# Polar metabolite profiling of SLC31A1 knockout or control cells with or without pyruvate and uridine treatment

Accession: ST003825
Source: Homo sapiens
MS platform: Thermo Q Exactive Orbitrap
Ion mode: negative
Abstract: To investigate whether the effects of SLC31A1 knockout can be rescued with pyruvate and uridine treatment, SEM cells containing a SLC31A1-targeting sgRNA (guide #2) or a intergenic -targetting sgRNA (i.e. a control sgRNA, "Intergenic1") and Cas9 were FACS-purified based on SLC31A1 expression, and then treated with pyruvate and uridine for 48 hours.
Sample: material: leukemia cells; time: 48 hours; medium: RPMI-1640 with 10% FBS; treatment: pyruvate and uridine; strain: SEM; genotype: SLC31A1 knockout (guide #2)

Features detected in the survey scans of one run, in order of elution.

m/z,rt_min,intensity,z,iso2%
269.122,1.57,1.3e5,-,-
698.562,1.57,1.0e5,-,-
180.013,1.57,6.3e5,-,-
151.981,1.57,2.9e5,-,-
738.511,1.57,2.0e5,-,-
105.751,1.57,1.8e5,-,-
94.753,1.57,1.8e5,-,-
179.017,1.57,1.6e5,-,-
257.990,1.57,1.5e5,-,-
241.217,1.57,1.3e5,-,-
423.222,1.57,1.2e5,-,-
229.987,1.57,1.1e5,-,-
344.979,1.57,1.1e5,-,-
230.995,1.57,1.1e5,-,-
154.994,1.57,1.0e5,-,-
408.981,1.59,7.3e5,1,26
391.025,1.59,4.3e5,-,-
447.135,1.59,2.9e5,1,-
383.000,1.59,1.8e5,-,-
388.062,1.59,1.4e5,-,-
318.998,1.59,1.3e5,-,-
309.985,1.59,1.0e5,-,-
248.080,1.60,1.4e6,2,-
378.987,1.60,5.5e5,-,-
75.009,1.60,4.8e5,-,-
224.003,1.60,4.5e5,-,-
212.002,1.60,4.3e5,-,-
227.202,1.60,4.1e5,1,-
259.984,1.60,3.7e5,-,-
168.966,1.60,2.8e5,-,-
122.991,1.60,2.3e5,-,-
269.249,1.60,1.9e5,-,-
379.208,1.60,1.5e5,-,-
351.005,1.60,1.5e5,-,-
383.007,1.60,1.4e5,-,-
249.078,1.60,1.4e5,-,-
334.001,1.60,1.4e5,-,-
239.129,1.60,1.1e5,-,-
321.001,1.60,9.7e4,-,-
714.512,1.60,9.7e4,-,-
134.047,1.60,9.7e4,-,-
277.181,1.60,9.0e4,-,-
226.108,1.60,8.0e4,-,-
154.963,1.60,7.8e4,-,-
379.047,1.62,3.0e5,-,-
269.212,1.62,9.1e4,-,-
868.578,1.62,4.6e5,1,-
842.563,1.62,3.6e5,1,-
798.254,1.62,3.0e5,1,-
241.072,1.62,2.8e5,2,-
185.969,1.62,2.4e5,-,-
154.996,1.62,1.9e5,-,-
892.578,1.62,1.9e5,1,-
866.562,1.62,1.6e5,1,-
845.581,1.62,1.5e5,-,-
223.029,1.62,1.3e5,-,-
234.065,1.62,1.1e5,-,-
816.544,1.62,1.0e5,-,-
156.001,1.62,1.0e5,-,-
131.035,1.62,7.7e4,-,-
225.928,1.62,7.4e4,-,-
364.989,1.64,1.0e6,-,-
274.003,1.64,1.8e5,-,-
820.576,1.65,1.5e6,1,18
846.594,1.65,9.9e5,1,-
309.171,1.65,8.4e5,1,-
792.545,1.65,7.4e5,1,-
870.593,1.65,5.8e5,1,28
818.560,1.65,5.6e5,1,-
742.543,1.65,2.5e5,-,-
205.160,1.65,2.4e5,-,-
854.599,1.65,1.6e5,-,-
894.592,1.65,1.5e5,-,-
257.981,1.65,1.5e5,-,-
233.155,1.65,1.3e5,-,-
239.060,1.65,1.3e5,-,-
828.580,1.65,1.2e5,-,-
896.607,1.65,1.2e5,1,-
223.134,1.65,9.0e4,-,-
176.028,1.65,8.7e4,-,-
249.151,1.65,8.4e4,-,-
354.102,1.65,7.8e4,-,-
776.563,1.65,7.8e4,-,-
271.228,1.65,7.7e4,-,-
373.992,1.65,7.6e4,-,-
844.578,1.67,2.5e5,-,-
112.988,1.67,2.0e5,-,-
269.139,1.67,1.2e5,-,-
112.004,1.67,7.3e4,-,-
258.008,1.69,1.9e5,-,-
378.942,1.69,9.1e4,-,-
763.567,1.70,5.2e5,-,-
210.041,1.70,1.5e5,-,-
860.616,1.70,1.3e5,1,-
761.551,1.70,8.0e4,-,-
616.475,1.72,7.5e4,-,-
114.020,1.72,7.9e4,-,-
764.570,1.75,2.4e5,1,-
794.556,1.75,1.8e5,-,-
226.029,1.77,9.9e4,-,-
393.770,1.77,7.4e4,-,-
422.921,1.79,1.1e5,-,-
226.009,1.79,1.1e5,-,-
154.087,1.80,9.3e4,-,-
130.993,1.80,7.9e4,-,-
163.077,1.80,7.7e4,-,-
850.007,1.82,2.2e5,1,-
584.358,1.82,1.7e5,-,-
422.958,1.82,1.6e5,-,-
226.006,1.82,1.6e5,-,-
154.004,1.82,1.6e5,-,-
506.979,1.82,1.5e5,-,-
112.988,1.82,1.4e5,-,-
378.810,1.82,1.3e5,-,-
422.764,1.82,1.2e5,-,-
834.590,1.82,1.0e5,-,-
457.975,1.82,9.4e4,-,-
394.007,1.82,7.8e4,-,-
848.010,1.84,9.4e5,-,-
556.327,1.84,9.3e4,-,-
379.197,1.84,9.1e4,-,-
749.538,1.84,9.1e4,-,-
423.219,1.84,8.6e4,-,-
168.984,1.84,8.3e4,-,-
349.978,1.86,2.7e5,-,-
393.022,1.87,1.9e5,-,-
458.971,1.87,1.8e5,-,-
154.002,1.87,1.1e5,-,-
123.056,1.87,9.6e4,-,-
790.552,1.87,8.8e4,-,-
154.985,1.87,8.4e4,-,-
863.571,1.87,7.6e4,-,-
456.973,1.89,4.0e5,-,-
639.902,1.89,9.3e4,-,-
350.985,1.89,2.1e5,-,-
503.973,1.89,1.7e5,-,-
241.574,1.89,8.6e4,-,-
350.015,1.91,1.7e5,-,-
112.988,1.92,1.4e5,-,-
743.546,1.92,1.4e5,-,-
163.025,1.92,8.3e4,-,-
236.484,1.92,7.9e4,-,-
379.047,1.94,2.1e5,-,-
336.014,1.94,1.2e5,-,-
135.030,1.94,5.7e5,-,-
183.139,1.94,9.0e4,-,-
173.009,1.94,8.4e4,-,-
199.134,1.94,7.8e4,-,-
101.061,1.94,7.7e4,-,-
482.756,1.94,7.3e4,-,-
751.554,1.97,2.3e5,-,-
352.982,1.97,1.5e5,-,-
716.528,1.97,1.3e5,-,-
354.963,1.97,8.8e4,-,-
211.134,1.97,7.8e4,-,-
379.027,1.99,1.4e5,-,-
123.015,1.99,1.3e5,-,-
426.987,1.99,9.9e4,-,-
153.991,1.99,8.2e4,-,-
806.597,1.99,8.0e4,-,-
498.289,2.01,2.0e5,1,-
171.139,2.02,6.7e5,-,-
212.012,2.02,2.2e5,-,-
745.561,2.02,1.5e5,-,-
226.006,2.02,1.2e5,-,-
244.986,2.02,8.7e4,-,-
114.020,2.02,8.1e4,-,-
112.999,2.02,7.5e4,-,-
333.092,2.04,1.5e6,1,-
279.045,2.04,5.1e5,-,-
289.102,2.04,5.1e5,1,-
209.009,2.04,3.4e5,-,-
138.002,2.04,3.3e5,-,-
770.060,2.04,2.4e5,1,-
323.035,2.04,1.8e5,-,-
757.101,2.04,1.2e5,-,-
108.003,2.04,1.0e5,-,-
144.111,2.04,8.8e4,-,-
177.092,2.04,8.7e4,-,-
423.223,2.04,7.4e4,-,-
168.984,2.04,7.2e4,-,-
138.020,2.07,8.7e5,-,-
848.609,2.07,5.1e5,1,-
120.999,2.07,3.0e5,-,-
378.023,2.07,2.1e5,-,-
158.127,2.07,1.9e5,-,-
185.155,2.07,1.5e5,-,-
201.113,2.07,1.4e5,-,-
348.047,2.07,1.2e5,-,-
482.254,2.07,1.1e5,-,-
221.082,2.07,1.0e5,-,-
185.119,2.07,9.4e4,-,-
776.565,2.07,8.7e4,-,-
302.061,2.09,1.5e6,1,4
143.108,2.09,1.2e6,-,-
151.010,2.09,1.3e5,-,-
284.050,2.09,1.1e5,-,-
172.143,2.09,8.6e4,-,-
438.992,2.09,8.4e4,-,-
393.982,2.11,1.6e5,-,-
316.040,2.11,7.4e4,-,-
242.176,2.12,1.2e6,1,-
165.041,2.12,3.1e5,-,-
197.996,2.12,2.0e5,-,-
112.988,2.12,1.5e5,-,-
173.118,2.12,1.2e5,-,-
185.112,2.12,1.1e5,-,-
199.994,2.12,9.7e4,-,-
251.483,2.12,9.2e4,-,-
154.005,2.12,8.7e4,-,-
130.095,2.12,7.5e4,-,-
378.968,2.14,1.1e5,-,-
268.073,2.14,3.7e5,1,-
272.063,2.14,2.8e5,-,-
295.898,2.14,1.5e5,-,-
71.890,2.14,1.3e5,-,-
254.052,2.14,1.3e5,-,-
226.181,2.14,1.2e5,-,-
272.050,2.14,9.8e4,-,-
366.064,2.14,8.9e4,-,-
514.284,2.14,8.5e4,-,-
199.098,2.14,7.9e4,-,-
457.054,2.16,3.4e5,1,-
448.307,2.16,2.0e5,-,-
570.041,2.16,2.0e5,1,-
413.064,2.16,8.3e4,-,-
744.558,2.17,2.9e5,-,-
182.038,2.17,1.8e5,-,-
153.023,2.17,1.3e5,-,-
141.092,2.17,7.7e4,-,-
136.994,2.19,6.6e5,-,-
171.103,2.19,3.5e5,-,-
179.056,2.19,1.9e5,-,-
228.161,2.19,1.7e5,-,-
125.988,2.22,1.2e6,1,40
129.092,2.22,9.3e5,-,-
148.987,2.22,1.9e5,-,-
136.040,2.22,1.5e5,-,-
561.970,2.22,1.0e5,-,-
318.986,2.22,8.7e4,-,-
527.034,2.24,9.7e4,-,-
199.976,2.24,1.5e6,1,39
236.002,2.24,8.9e5,1,-
192.013,2.24,6.0e5,-,-
182.046,2.24,4.8e5,-,-
197.013,2.24,3.6e5,-,-
207.012,2.24,3.5e5,-,-
199.010,2.24,1.7e5,-,-
143.980,2.24,1.7e5,-,-
185.987,2.24,1.5e5,-,-
704.000,2.24,1.3e5,-,-
138.056,2.24,1.2e5,-,-
163.077,2.24,1.1e5,-,-
239.059,2.24,7.9e4,-,-
246.089,2.24,7.3e4,-,-
277.029,2.26,7.1e5,1,-
503.981,2.26,6.0e5,1,11
279.992,2.26,3.0e5,-,-
126.996,2.27,1.1e6,1,35
141.983,2.27,4.7e5,-,-
206.005,2.27,3.2e5,-,-
157.087,2.27,2.3e5,-,-
176.036,2.27,1.6e5,-,-
213.964,2.27,1.3e5,-,-
148.946,2.27,1.3e5,-,-
172.991,2.27,9.5e4,-,-
515.981,2.29,2.7e5,1,16
151.051,2.29,1.4e6,-,-
115.076,2.29,1.3e6,-,-
312.996,2.29,2.0e5,-,-
183.103,2.29,1.7e5,-,-
253.047,2.29,1.5e5,-,-
123.010,2.29,1.4e5,-,-
150.044,2.29,1.4e5,-,-
178.928,2.29,1.4e5,-,-
482.756,2.29,8.4e4,-,-
237.998,2.29,8.2e4,-,-
334.050,2.29,8.2e4,-,-
239.140,2.29,8.0e4,-,-
285.995,2.29,7.8e4,-,-
145.087,2.29,7.6e4,-,-
661.058,2.31,1.0e6,1,14
475.111,2.31,1.0e6,1,6
518.051,2.31,2.2e5,1,-
497.093,2.31,1.7e5,1,-
385.035,2.31,1.2e5,1,-
177.031,2.32,8.4e5,-,-
136.054,2.32,7.8e5,-,-
133.041,2.32,5.9e5,-,-
107.061,2.32,5.8e5,-,-
137.024,2.32,4.1e5,-,-
179.000,2.32,3.1e5,-,-
259.034,2.32,2.2e5,-,-
173.119,2.32,1.8e5,-,-
167.046,2.32,1.7e5,-,-
117.046,2.32,1.7e5,-,-
290.990,2.32,1.7e5,1,-
392.056,2.32,1.3e5,-,-
526.165,2.32,1.2e5,-,-
95.025,2.32,1.2e5,-,-
197.996,2.32,1.2e5,-,-
112.040,2.32,1.1e5,-,-
229.024,2.32,1.1e5,-,-
214.145,2.32,1.1e5,-,-
396.034,2.32,1.1e5,-,-
134.048,2.32,1.1e5,-,-
141.092,2.32,9.6e4,-,-
257.981,2.34,3.8e5,-,-
182.987,2.34,8.6e5,-,-
179.989,2.34,3.3e5,-,-
112.988,2.34,1.6e5,-,-
140.035,2.34,1.2e5,-,-
199.098,2.34,7.9e4,-,-
94.030,2.34,7.7e4,-,-
115.040,2.34,7.6e4,-,-
241.145,2.34,7.5e4,-,-
93.035,2.37,2.6e5,-,-
130.051,2.37,1.1e5,-,-
173.009,2.37,9.8e4,-,-
148.987,2.39,2.4e5,-,-
121.998,2.39,1.1e5,-,-
126.020,2.39,1.1e5,-,-
419.004,2.39,8.7e4,1,-
168.984,2.39,8.6e4,-,-
152.035,2.39,8.5e4,-,-
131.071,2.39,8.3e4,-,-
337.992,2.39,8.2e4,-,-
413.942,2.42,1.8e5,-,-
380.056,2.42,1.6e5,-,-
146.025,2.42,1.3e5,-,-
168.013,2.42,1.0e5,-,-
347.018,2.42,9.7e4,-,-
169.087,2.42,9.3e4,-,-
137.998,2.42,9.3e4,-,-
306.968,2.42,8.3e4,-,-
192.067,2.44,2.5e5,-,-
483.023,2.44,2.2e5,1,6
605.971,2.44,1.6e5,1,-
214.109,2.44,9.1e4,-,-
794.559,2.44,7.6e4,-,-
362.046,2.44,7.2e4,-,-
147.057,2.47,1.0e6,-,-
261.937,2.47,7.0e5,-,-
113.024,2.47,6.5e5,-,-
148.988,2.47,3.4e5,-,-
112.988,2.47,1.7e5,-,-
185.082,2.47,1.4e5,-,-
119.061,2.47,1.2e5,-,-
96.009,2.47,7.3e4,-,-
126.012,2.49,7.3e5,-,-
179.000,2.49,3.3e5,-,-
178.984,2.49,3.3e5,-,-
149.000,2.49,2.9e5,-,-
128.009,2.49,2.7e5,-,-
148.946,2.49,1.6e5,-,-
210.023,2.49,1.5e5,-,-
178.929,2.49,1.4e5,-,-
147.066,2.49,1.2e5,-,-
348.978,2.49,8.9e4,-,-
130.993,2.49,7.5e4,-,-
219.078,2.52,1.0e5,-,-
130.051,2.52,9.9e4,-,-
463.038,2.52,9.3e4,-,-
164.035,2.52,8.8e4,-,-
310.003,2.54,3.4e5,1,-
365.065,2.54,3.0e5,-,-
135.051,2.54,2.7e5,-,-
193.062,2.54,2.2e5,-,-
247.072,2.54,1.8e5,-,-
130.017,2.54,1.2e5,-,-
384.963,2.54,1.1e5,-,-
366.057,2.54,1.1e5,-,-
290.061,2.54,1.1e5,-,-
260.050,2.54,9.4e4,-,-
266.013,2.54,8.9e4,-,-
139.051,2.54,8.6e4,-,-
145.051,2.54,7.7e4,-,-
742.542,2.54,7.6e4,-,-
159.066,2.54,7.3e4,-,-
83.014,2.57,1.1e6,-,-
115.040,2.57,4.3e5,-,-
151.001,2.57,1.3e5,-,-
143.071,2.57,1.3e5,-,-
135.015,2.57,1.2e5,-,-
206.004,2.57,9.8e4,-,-
148.060,2.57,8.6e4,-,-
194.005,2.57,8.3e4,-,-
588.052,2.57,7.7e4,-,-
225.981,2.57,7.5e4,-,-
429.023,2.57,7.3e4,-,-
122.003,2.59,8.9e5,-,-
133.994,2.59,3.5e5,-,-
165.993,2.59,3.4e5,-,-
180.996,2.59,2.8e5,-,-
123.010,2.59,1.8e5,-,-
112.988,2.59,1.6e5,-,-
178.981,2.59,1.6e5,-,-
178.929,2.59,1.6e5,-,-
163.985,2.59,1.0e5,-,-
241.119,2.59,8.4e4,-,-
